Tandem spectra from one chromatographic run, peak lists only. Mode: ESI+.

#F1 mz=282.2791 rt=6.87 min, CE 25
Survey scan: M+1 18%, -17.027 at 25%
m/z (Th) | Height
----- | -----
95.086 | 28
191.894 | 21
247.243 | 36
282.278 | 100

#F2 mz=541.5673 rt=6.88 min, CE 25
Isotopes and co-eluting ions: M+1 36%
m/z (Th) | Height
----- | -----
256.264 | 100
284.295 | 78
312.326 | 94
541.567 | 43

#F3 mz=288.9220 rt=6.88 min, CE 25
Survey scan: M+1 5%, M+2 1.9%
m/z (Th) | Height
----- | -----
81.945 | 4
90.977 | 100
97.480 | 4
109.475 | 3
169.544 | 4
191.605 | 3
220.935 | 42
225.501 | 3
275.585 | 3

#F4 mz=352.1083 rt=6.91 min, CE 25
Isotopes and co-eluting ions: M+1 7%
m/z (Th) | Height
----- | -----
95.702 | 6
97.483 | 11
102.128 | 100
134.250 | 9
160.347 | 6
160.575 | 7
212.890 | 6
232.406 | 6
251.691 | 8

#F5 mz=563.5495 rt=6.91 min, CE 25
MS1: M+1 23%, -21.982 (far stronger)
m/z (Th) | Height
----- | -----
115.907 | 2
142.958 | 3
187.930 | 3
563.549 | 100

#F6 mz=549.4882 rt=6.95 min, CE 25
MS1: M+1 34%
m/z (Th) | Height
----- | -----
95.086 | 47
97.101 | 35
104.894 | 29
240.046 | 34
274.228 | 33
287.898 | 32
549.486 | 100

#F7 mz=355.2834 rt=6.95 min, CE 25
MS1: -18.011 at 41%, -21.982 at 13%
m/z (Th) | Height
----- | -----
114.143 | 21
141.015 | 24
199.243 | 21
266.722 | 22
321.395 | 22
355.283 | 100

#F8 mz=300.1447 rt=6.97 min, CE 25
m/z (Th) | Height
----- | -----
75.148 | 5
79.764 | 4
93.133 | 5
94.528 | 4
97.480 | 6
97.485 | 6
104.572 | 5
107.533 | 5
219.503 | 5
248.783 | 5
300.145 | 100

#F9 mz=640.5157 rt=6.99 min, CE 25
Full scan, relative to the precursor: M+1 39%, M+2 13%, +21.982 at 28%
m/z (Th) | Height
----- | -----
114.882 | 4
338.341 | 54
455.214 | 6
613.512 | 4
640.516 | 100

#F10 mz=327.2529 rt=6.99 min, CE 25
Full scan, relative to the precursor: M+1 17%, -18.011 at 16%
m/z (Th) | Height
----- | -----
81.071 | 50
89.060 | 63
95.086 | 87
109.101 | 51
127.112 | 59
144.920 | 38
214.229 | 39
217.195 | 56
327.251 | 100

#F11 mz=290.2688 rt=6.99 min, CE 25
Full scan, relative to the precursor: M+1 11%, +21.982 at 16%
m/z (Th) | Height
----- | -----
118.868 | 7
143.978 | 8
242.248 | 20
290.268 | 100

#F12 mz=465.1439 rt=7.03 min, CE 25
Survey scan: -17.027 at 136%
m/z (Th) | Height
----- | -----
211.227 | 15
222.222 | 44
223.226 | 100
241.238 | 12
348.712 | 5
361.027 | 7
362.027 | 14
386.465 | 5
432.087 | 7

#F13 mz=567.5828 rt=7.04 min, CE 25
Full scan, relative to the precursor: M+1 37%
m/z (Th) | Height
----- | -----
88.076 | 3
256.263 | 100
338.342 | 82
567.584 | 26

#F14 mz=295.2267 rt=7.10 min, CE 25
m/z (Th) | Height
----- | -----
141.127 | 51
158.963 | 57
164.921 | 65
174.969 | 51
231.994 | 53
238.787 | 53
266.894 | 74
268.829 | 56
277.217 | 77
295.226 | 100

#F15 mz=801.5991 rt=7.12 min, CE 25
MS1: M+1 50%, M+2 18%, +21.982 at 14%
m/z (Th) | Height
----- | -----
86.097 | 5
184.073 | 100
222.089 | 9
354.132 | 3

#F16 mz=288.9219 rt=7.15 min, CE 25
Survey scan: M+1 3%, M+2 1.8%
m/z (Th) | Height
----- | -----
83.748 | 4
86.165 | 3
90.977 | 100
97.479 | 9
97.485 | 8
113.296 | 4
217.101 | 3
220.935 | 32

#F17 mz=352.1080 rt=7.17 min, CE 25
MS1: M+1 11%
m/z (Th) | Height
----- | -----
102.128 | 100
256.793 | 3

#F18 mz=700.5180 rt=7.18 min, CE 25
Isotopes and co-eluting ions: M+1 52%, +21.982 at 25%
m/z (Th) | Height
----- | -----
86.097 | 6
146.982 | 26
194.160 | 5
256.264 | 67
274.273 | 6
385.115 | 5
495.440 | 8
517.421 | 12
641.403 | 8
700.517 | 100

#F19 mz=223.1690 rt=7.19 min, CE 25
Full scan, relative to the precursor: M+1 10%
m/z (Th) | Height
----- | -----
81.071 | 63
83.050 | 47
90.919 | 43
95.085 | 49
119.086 | 43
126.164 | 40
128.982 | 48
135.080 | 55
164.931 | 55
177.854 | 48
187.148 | 51
223.169 | 100

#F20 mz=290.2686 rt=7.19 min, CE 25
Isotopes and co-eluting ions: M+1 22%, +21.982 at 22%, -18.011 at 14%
m/z (Th) | Height
----- | -----
87.077 | 6
232.849 | 7
242.247 | 15
290.268 | 100

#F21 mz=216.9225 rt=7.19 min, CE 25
m/z (Th) | Height
----- | -----
80.949 | 100
82.097 | 14
90.977 | 39
126.167 | 14
127.854 | 15
143.070 | 25
173.081 | 14

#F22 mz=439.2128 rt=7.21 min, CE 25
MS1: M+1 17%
m/z (Th) | Height
----- | -----
88.113 | 42
102.128 | 100
104.043 | 8
128.861 | 8

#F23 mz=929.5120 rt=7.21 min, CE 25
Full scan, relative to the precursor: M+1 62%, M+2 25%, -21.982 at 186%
m/z (Th) | Height
----- | -----
286.990 | 100
305.002 | 4
929.512 | 48

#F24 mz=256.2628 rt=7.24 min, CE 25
m/z (Th) | Height
----- | -----
88.076 | 4
114.887 | 3
149.981 | 4
183.178 | 3
213.039 | 3
256.263 | 100

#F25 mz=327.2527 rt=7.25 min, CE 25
m/z (Th) | Height
----- | -----
81.071 | 67
89.060 | 79
95.086 | 73
123.117 | 60
127.112 | 100
163.992 | 41
191.027 | 43
327.251 | 80

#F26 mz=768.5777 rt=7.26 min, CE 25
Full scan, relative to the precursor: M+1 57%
m/z (Th) | Height
----- | -----
88.113 | 100

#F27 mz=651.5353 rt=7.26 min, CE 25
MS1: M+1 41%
m/z (Th) | Height
----- | -----
81.071 | 32
83.086 | 31
91.055 | 20
93.070 | 28
95.086 | 50
97.102 | 19
109.101 | 23
149.146 | 17
149.847 | 19
265.252 | 21
352.220 | 19
467.895 | 18
571.264 | 18
651.533 | 100

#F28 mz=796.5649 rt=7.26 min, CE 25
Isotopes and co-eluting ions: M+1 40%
m/z (Th) | Height
----- | -----
88.017 | 5
102.128 | 100
158.846 | 5
297.879 | 5
346.731 | 5
409.812 | 6
559.232 | 5

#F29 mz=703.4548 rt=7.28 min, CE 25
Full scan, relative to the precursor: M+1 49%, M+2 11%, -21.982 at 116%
m/z (Th) | Height
----- | -----
88.923 | 1
184.073 | 8
185.078 | 1
703.454 | 100

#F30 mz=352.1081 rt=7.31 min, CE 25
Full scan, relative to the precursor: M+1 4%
m/z (Th) | Height
----- | -----
102.128 | 100
171.024 | 3
194.983 | 3
337.925 | 3

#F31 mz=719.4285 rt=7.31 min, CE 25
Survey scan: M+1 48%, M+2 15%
m/z (Th) | Height
----- | -----
79.936 | 8
184.071 | 7
206.013 | 7
210.798 | 7
261.912 | 8
307.738 | 7
330.730 | 7
370.013 | 8
382.294 | 8
719.428 | 100

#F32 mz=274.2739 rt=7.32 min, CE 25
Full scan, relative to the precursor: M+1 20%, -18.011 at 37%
m/z (Th) | Height
----- | -----
184.196 | 2
274.274 | 100

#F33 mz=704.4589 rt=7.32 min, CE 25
m/z (Th) | Height
----- | -----
86.097 | 4
184.074 | 100

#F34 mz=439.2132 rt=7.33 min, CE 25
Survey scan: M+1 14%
m/z (Th) | Height
----- | -----
80.948 | 5
88.113 | 33
102.128 | 100
171.102 | 6

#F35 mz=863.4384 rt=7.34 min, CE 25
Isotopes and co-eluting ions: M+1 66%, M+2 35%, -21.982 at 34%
m/z (Th) | Height
----- | -----
95.938 | 5
131.851 | 2
230.072 | 2
236.158 | 2
377.004 | 2
863.439 | 100

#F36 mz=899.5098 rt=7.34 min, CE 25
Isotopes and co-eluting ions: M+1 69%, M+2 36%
m/z (Th) | Height
----- | -----
173.085 | 77
191.040 | 80
257.987 | 89
512.359 | 100

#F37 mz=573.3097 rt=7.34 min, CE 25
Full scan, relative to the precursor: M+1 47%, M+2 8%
m/z (Th) | Height
----- | -----
97.483 | 90
102.459 | 25
140.732 | 19
150.993 | 20
193.566 | 20
398.490 | 22
427.253 | 100

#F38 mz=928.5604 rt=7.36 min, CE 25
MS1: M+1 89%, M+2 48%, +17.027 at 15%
m/z (Th) | Height
----- | -----
88.113 | 100
97.482 | 9

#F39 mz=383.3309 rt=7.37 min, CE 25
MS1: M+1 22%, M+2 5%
m/z (Th) | Height
----- | -----
82.065 | 5
205.817 | 5
281.816 | 6
319.702 | 5
367.074 | 5
383.331 | 100

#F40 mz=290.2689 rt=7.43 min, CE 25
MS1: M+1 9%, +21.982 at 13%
m/z (Th) | Height
----- | -----
90.977 | 12
242.248 | 15
290.268 | 100

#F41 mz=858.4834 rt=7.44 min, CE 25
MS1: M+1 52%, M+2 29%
m/z (Th) | Height
----- | -----
84.070 | 12
84.921 | 12
119.086 | 100
133.064 | 14
184.073 | 30
185.077 | 14
214.191 | 11
222.038 | 13
285.248 | 12
426.947 | 13
427.252 | 63
649.712 | 13

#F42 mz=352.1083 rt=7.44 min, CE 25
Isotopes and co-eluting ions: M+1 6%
m/z (Th) | Height
----- | -----
97.481 | 11
102.128 | 100
113.536 | 6

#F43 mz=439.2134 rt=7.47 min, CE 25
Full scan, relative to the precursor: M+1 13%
m/z (Th) | Height
----- | -----
88.113 | 32
97.479 | 13
97.485 | 11
102.128 | 100
112.125 | 5
119.734 | 5

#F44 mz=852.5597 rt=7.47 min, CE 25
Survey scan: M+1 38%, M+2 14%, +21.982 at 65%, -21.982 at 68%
m/z (Th) | Height
----- | -----
282.987 | 5
283.019 | 100
570.546 | 14
592.526 | 4
852.566 | 11

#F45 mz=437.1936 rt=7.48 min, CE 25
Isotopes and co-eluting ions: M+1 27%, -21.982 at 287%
m/z (Th) | Height
----- | -----
211.908 | 7
335.973 | 6
392.081 | 6
417.721 | 6
433.347 | 7
437.193 | 100

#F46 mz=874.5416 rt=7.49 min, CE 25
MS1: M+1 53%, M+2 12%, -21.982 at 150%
m/z (Th) | Height
----- | -----
286.990 | 100
305.004 | 5
874.541 | 71

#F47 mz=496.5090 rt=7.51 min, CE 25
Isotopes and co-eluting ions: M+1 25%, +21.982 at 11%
m/z (Th) | Height
----- | -----
89.060 | 15
91.090 | 12
122.112 | 12
133.085 | 16
201.103 | 12
212.238 | 74
230.247 | 17
240.269 | 20
303.971 | 15
311.293 | 35
334.088 | 12
496.509 | 100

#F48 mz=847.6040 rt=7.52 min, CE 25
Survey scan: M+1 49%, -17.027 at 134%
m/z (Th) | Height
----- | -----
81.071 | 9
225.223 | 13
272.294 | 7
445.271 | 8
570.547 | 100
601.891 | 6

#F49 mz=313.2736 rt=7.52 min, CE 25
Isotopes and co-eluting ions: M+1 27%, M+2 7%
m/z (Th) | Height
----- | -----
81.071 | 15
83.086 | 14
95.086 | 21
109.102 | 25
257.246 | 15
313.272 | 100

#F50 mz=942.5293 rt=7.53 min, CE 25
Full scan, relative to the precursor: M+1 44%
m/z (Th) | Height
----- | -----
105.144 | 4
286.990 | 81
305.002 | 6
308.972 | 7
351.109 | 5
412.055 | 4
874.542 | 100
913.121 | 5

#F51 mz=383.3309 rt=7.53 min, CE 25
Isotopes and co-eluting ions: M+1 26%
m/z (Th) | Height
----- | -----
84.063 | 8
159.084 | 5
249.759 | 6
279.825 | 6
383.331 | 100

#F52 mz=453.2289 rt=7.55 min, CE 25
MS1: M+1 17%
m/z (Th) | Height
----- | -----
97.483 | 8
102.128 | 100
282.597 | 3

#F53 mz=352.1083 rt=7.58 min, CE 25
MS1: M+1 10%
m/z (Th) | Height
----- | -----
97.481 | 13
101.782 | 3
102.128 | 100
254.696 | 3
346.762 | 3

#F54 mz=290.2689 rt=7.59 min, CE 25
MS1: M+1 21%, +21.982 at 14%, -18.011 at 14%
m/z (Th) | Height
----- | -----
81.083 | 6
90.977 | 11
242.248 | 12
290.267 | 100

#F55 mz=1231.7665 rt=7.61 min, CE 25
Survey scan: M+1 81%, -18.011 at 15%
m/z (Th) | Height
----- | -----
940.529 | 3
1089.626 | 4
1117.609 | 9
1118.615 | 13
1119.619 | 9
1129.687 | 14
1149.685 | 4
1156.670 | 11
1157.693 | 100
1174.668 | 4
1175.687 | 7
1213.744 | 6
1224.904 | 5
1231.758 | 13

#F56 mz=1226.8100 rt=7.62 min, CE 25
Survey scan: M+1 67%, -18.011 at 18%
m/z (Th) | Height
----- | -----
99.017 | 3
163.040 | 18
203.106 | 7
219.101 | 81
219.174 | 9
259.169 | 100
415.176 | 4
1029.520 | 4

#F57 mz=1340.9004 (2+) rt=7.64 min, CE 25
m/z (Th) | Height
----- | -----
84.700 | 20
97.481 | 100
203.275 | 18
214.959 | 21
273.129 | 19
300.573 | 23
310.215 | 20
582.205 | 20

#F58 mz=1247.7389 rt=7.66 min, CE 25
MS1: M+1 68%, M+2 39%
m/z (Th) | Height
----- | -----
110.845 | 7
281.224 | 7
648.520 | 9
1145.670 | 13
1173.668 | 100
1174.669 | 10

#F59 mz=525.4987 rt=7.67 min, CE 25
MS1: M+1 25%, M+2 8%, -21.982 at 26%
m/z (Th) | Height
----- | -----
91.653 | 4
97.484 | 8
112.256 | 4
132.111 | 5
199.824 | 4
220.522 | 5
221.386 | 5
284.483 | 6
392.578 | 5
525.499 | 100

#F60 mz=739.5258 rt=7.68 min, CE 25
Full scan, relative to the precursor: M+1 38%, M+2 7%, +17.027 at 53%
m/z (Th) | Height
----- | -----
108.095 | 47
119.086 | 61
184.074 | 100
220.779 | 46
294.198 | 54
305.979 | 44
397.905 | 44
410.799 | 50
552.537 | 51

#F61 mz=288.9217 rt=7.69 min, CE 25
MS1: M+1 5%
m/z (Th) | Height
----- | -----
90.977 | 100
93.186 | 3
97.480 | 10
107.037 | 3
132.471 | 3
159.368 | 3
220.935 | 44

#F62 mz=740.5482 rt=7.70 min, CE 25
m/z (Th) | Height
----- | -----
111.044 | 4
119.086 | 100
129.055 | 5
135.080 | 3
681.476 | 4

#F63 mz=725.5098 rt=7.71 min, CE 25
m/z (Th) | Height
----- | -----
119.086 | 100
129.055 | 5
135.081 | 4
184.073 | 16
413.325 | 3
681.469 | 3

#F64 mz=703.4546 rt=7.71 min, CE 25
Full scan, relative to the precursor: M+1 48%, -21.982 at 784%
m/z (Th) | Height
----- | -----
184.073 | 8
193.219 | 1
200.769 | 1
320.067 | 1
703.455 | 100

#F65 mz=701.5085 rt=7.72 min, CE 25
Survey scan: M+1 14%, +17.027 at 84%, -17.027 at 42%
m/z (Th) | Height
----- | -----
119.086 | 100
120.089 | 57
121.092 | 9
184.073 | 37
588.789 | 5

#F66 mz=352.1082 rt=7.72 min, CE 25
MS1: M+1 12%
m/z (Th) | Height
----- | -----
97.479 | 7
97.486 | 10
102.128 | 100
145.617 | 4
158.663 | 4
240.324 | 4
245.560 | 4

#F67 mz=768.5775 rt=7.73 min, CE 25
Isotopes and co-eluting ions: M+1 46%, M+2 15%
m/z (Th) | Height
----- | -----
88.113 | 100
119.086 | 4

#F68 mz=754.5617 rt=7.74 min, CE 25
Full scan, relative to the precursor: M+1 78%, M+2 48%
m/z (Th) | Height
----- | -----
91.055 | 3
111.045 | 4
119.086 | 100
129.055 | 5
135.081 | 4
184.073 | 22
413.329 | 3
569.539 | 17
681.473 | 6

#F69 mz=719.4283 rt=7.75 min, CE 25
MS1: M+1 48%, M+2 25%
m/z (Th) | Height
----- | -----
79.932 | 3
79.937 | 5
86.097 | 4
184.074 | 83
185.077 | 12
719.428 | 100

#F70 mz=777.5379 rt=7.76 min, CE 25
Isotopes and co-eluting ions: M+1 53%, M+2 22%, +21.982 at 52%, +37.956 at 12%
m/z (Th) | Height
----- | -----
110.022 | 4
120.966 | 15
207.998 | 100
570.548 | 12
592.526 | 6
690.497 | 4
777.535 | 4

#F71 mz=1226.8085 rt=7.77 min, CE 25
m/z (Th) | Height
----- | -----
203.107 | 5
219.174 | 3
259.169 | 100

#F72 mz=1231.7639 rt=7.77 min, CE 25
m/z (Th) | Height
----- | -----
703.416 | 7
907.575 | 4
937.571 | 11
954.544 | 8
993.607 | 9
994.612 | 11
1155.710 | 5
1156.717 | 5
1157.689 | 5
1175.698 | 4
1183.744 | 8
1198.768 | 100
1213.758 | 5
1231.761 | 45

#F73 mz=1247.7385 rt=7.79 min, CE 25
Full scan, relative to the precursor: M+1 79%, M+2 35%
m/z (Th) | Height
----- | -----
134.972 | 7
719.389 | 4
953.550 | 4
996.563 | 3
1010.586 | 11
1214.742 | 100
1247.738 | 38

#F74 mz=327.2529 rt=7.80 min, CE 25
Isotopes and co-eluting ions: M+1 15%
m/z (Th) | Height
----- | -----
81.070 | 42
89.060 | 47
95.086 | 44
97.102 | 42
109.102 | 33
127.112 | 83
133.086 | 44
217.195 | 36
265.293 | 30
327.253 | 100

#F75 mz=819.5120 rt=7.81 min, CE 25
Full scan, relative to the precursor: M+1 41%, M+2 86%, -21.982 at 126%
m/z (Th) | Height
----- | -----
91.052 | 3
91.057 | 6
99.129 | 2
159.043 | 2
184.074 | 5
253.763 | 2
306.029 | 2
327.960 | 2
463.220 | 12
481.232 | 11
819.512 | 100

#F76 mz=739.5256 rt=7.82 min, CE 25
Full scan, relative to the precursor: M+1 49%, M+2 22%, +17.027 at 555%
m/z (Th) | Height
----- | -----
75.010 | 73
184.073 | 100
219.083 | 76
229.854 | 85
649.431 | 88

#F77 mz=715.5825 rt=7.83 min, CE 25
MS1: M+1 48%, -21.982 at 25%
m/z (Th) | Height
----- | -----
155.049 | 1
178.898 | 1
184.074 | 2
317.126 | 1
574.493 | 1
715.583 | 100

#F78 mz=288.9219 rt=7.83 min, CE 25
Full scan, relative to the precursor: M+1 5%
m/z (Th) | Height
----- | -----
81.539 | 6
90.977 | 100
97.485 | 8
110.761 | 6
129.716 | 7
220.822 | 6
220.935 | 46

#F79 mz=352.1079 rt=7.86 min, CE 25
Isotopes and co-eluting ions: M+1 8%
m/z (Th) | Height
----- | -----
97.482 | 12
102.128 | 100

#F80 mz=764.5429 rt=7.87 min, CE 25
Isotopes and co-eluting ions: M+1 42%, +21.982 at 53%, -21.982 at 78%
m/z (Th) | Height
----- | -----
195.003 | 100
570.548 | 12
592.529 | 5
764.543 | 9

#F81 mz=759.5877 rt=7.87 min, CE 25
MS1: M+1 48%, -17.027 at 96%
m/z (Th) | Height
----- | -----
95.086 | 6
109.102 | 5
184.073 | 5
225.221 | 6
272.296 | 4
570.548 | 100

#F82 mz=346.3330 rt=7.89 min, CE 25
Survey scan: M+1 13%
m/z (Th) | Height
----- | -----
81.071 | 10
93.070 | 5
121.101 | 7
346.332 | 100

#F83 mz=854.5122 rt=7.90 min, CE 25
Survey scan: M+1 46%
m/z (Th) | Height
----- | -----
146.982 | 3
198.974 | 41
671.501 | 4
786.525 | 100

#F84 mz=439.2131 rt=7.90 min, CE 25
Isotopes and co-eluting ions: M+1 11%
m/z (Th) | Height
----- | -----
88.113 | 37
98.902 | 9
102.128 | 100
318.751 | 10

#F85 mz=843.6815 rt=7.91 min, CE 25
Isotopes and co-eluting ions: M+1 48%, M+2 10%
m/z (Th) | Height
----- | -----
102.128 | 100
198.974 | 4
785.508 | 4
786.518 | 6

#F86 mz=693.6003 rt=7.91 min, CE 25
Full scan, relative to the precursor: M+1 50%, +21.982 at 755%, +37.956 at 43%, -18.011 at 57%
m/z (Th) | Height
----- | -----
184.074 | 48
185.079 | 13
271.312 | 100
513.534 | 16
556.579 | 8
675.583 | 13

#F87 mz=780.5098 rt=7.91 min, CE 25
m/z (Th) | Height
----- | -----
86.097 | 5
184.074 | 100
210.978 | 6
299.258 | 4
724.476 | 3
780.510 | 17

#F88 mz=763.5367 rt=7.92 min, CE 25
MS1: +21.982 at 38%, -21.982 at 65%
m/z (Th) | Height
----- | -----
195.003 | 100
569.540 | 9
580.773 | 8
591.520 | 6
763.537 | 11

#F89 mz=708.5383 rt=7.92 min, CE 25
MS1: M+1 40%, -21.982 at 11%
m/z (Th) | Height
----- | -----
184.074 | 1
238.988 | 1
369.784 | 1
424.872 | 1
708.539 | 100

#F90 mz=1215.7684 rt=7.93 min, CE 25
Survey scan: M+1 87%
m/z (Th) | Height
----- | -----
110.966 | 1
124.161 | 1
135.086 | 6
151.948 | 1
162.107 | 1
219.175 | 1
314.052 | 1
569.159 | 1
733.436 | 1
937.565 | 2
994.598 | 2
1029.703 | 1
1213.938 | 1
1215.770 | 100

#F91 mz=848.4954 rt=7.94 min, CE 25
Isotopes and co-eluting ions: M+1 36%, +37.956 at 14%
m/z (Th) | Height
----- | -----
244.165 | 17
250.961 | 25
260.943 | 87
278.955 | 57
457.163 | 67
504.236 | 90
578.269 | 37
601.009 | 19
610.542 | 32
728.448 | 100
802.484 | 77

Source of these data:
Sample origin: Homo sapiens
MS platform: Thermo Q Exactive Orbitrap
Sample: blank injection
Extract: methanol-chloroform lipid extraction
Method: positive ion mode
Medium: DMEM with 10% fetal bovine serum
Strain: RCC4
Genotype: control shRNA (shNC)
Material: renal cancer cells
Data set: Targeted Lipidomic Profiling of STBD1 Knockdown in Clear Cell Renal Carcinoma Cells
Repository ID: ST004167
